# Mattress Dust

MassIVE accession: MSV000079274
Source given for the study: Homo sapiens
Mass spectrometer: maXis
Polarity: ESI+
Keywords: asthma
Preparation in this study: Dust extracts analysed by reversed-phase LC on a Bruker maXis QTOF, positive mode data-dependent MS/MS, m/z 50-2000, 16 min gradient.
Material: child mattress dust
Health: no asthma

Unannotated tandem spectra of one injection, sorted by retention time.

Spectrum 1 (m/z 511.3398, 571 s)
    133.0858/7.0
    166.0882/5.6
    177.1104/4.9
    333.1915/3.6
    397.2775/6.9
    508.3299/5.4
    511.3356/100.0

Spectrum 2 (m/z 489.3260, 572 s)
    133.0821/3.6
    144.0759/8.5
    177.1117/4.4
    188.1003/3.0
    333.1872/3.1
    377.2142/6.0
    437.2219/2.9
    481.2679/3.8
    486.3091/4.1
    486.8209/5.2
    487.3112/2.9
    487.3568/6.4
    489.3237/100.0

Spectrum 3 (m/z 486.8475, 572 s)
    133.0857/100.0
    144.0755/37.0
    177.1109/71.7
    188.1049/26.2
    333.1848/46.8
    377.2142/88.1
    399.2690/26.6
    421.2437/24.3
    481.2591/25.5
    485.3435/50.0

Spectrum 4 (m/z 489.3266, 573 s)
    133.0858/4.2
    144.0767/2.3
    166.0881/5.5
    177.1110/3.5
    333.1895/3.6
    377.2207/2.6
    378.2164/2.2
    399.2762/2.1
    481.2644/3.6
    486.8125/5.6
    487.3581/2.4
    489.3241/100.0

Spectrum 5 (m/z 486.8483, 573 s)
    133.0870/91.1
    144.0746/91.1
    166.0901/45.0
    177.1170/76.0
    188.1013/47.3
    275.1150/52.3
    289.1639/53.9
    333.1868/71.7
    377.2188/100.0
    421.2389/55.4
    429.2788/41.1
    481.2662/93.8

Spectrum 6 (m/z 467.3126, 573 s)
    144.0737/3.8
    177.1134/4.3
    377.2162/4.6
    464.3074/5.0
    467.3090/100.0

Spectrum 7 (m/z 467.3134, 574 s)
    133.0845/5.1
    333.1870/6.5
    421.2324/3.2
    464.2944/7.9
    464.7975/3.7
    465.3148/3.0
    467.3073/100.0

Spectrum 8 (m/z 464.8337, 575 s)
    133.0851/57.6
    144.0774/65.1
    177.1125/62.6
    289.1640/40.9
    333.1851/100.0

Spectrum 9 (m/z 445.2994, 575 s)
    311.2948/14.9
    312.2882/18.8
    442.2854/21.2
    442.7840/34.5
    443.3382/14.1
    445.2969/100.0

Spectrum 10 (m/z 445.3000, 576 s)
    311.2922/28.3
    442.2988/13.4
    442.7885/24.6
    443.3323/9.5
    445.2949/100.0

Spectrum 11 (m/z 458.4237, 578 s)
    339.3252/100.0
    340.3283/23.6
    341.3307/7.5
    456.4001/5.3

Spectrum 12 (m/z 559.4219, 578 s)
    557.3773/5.1
    559.4192/100.0
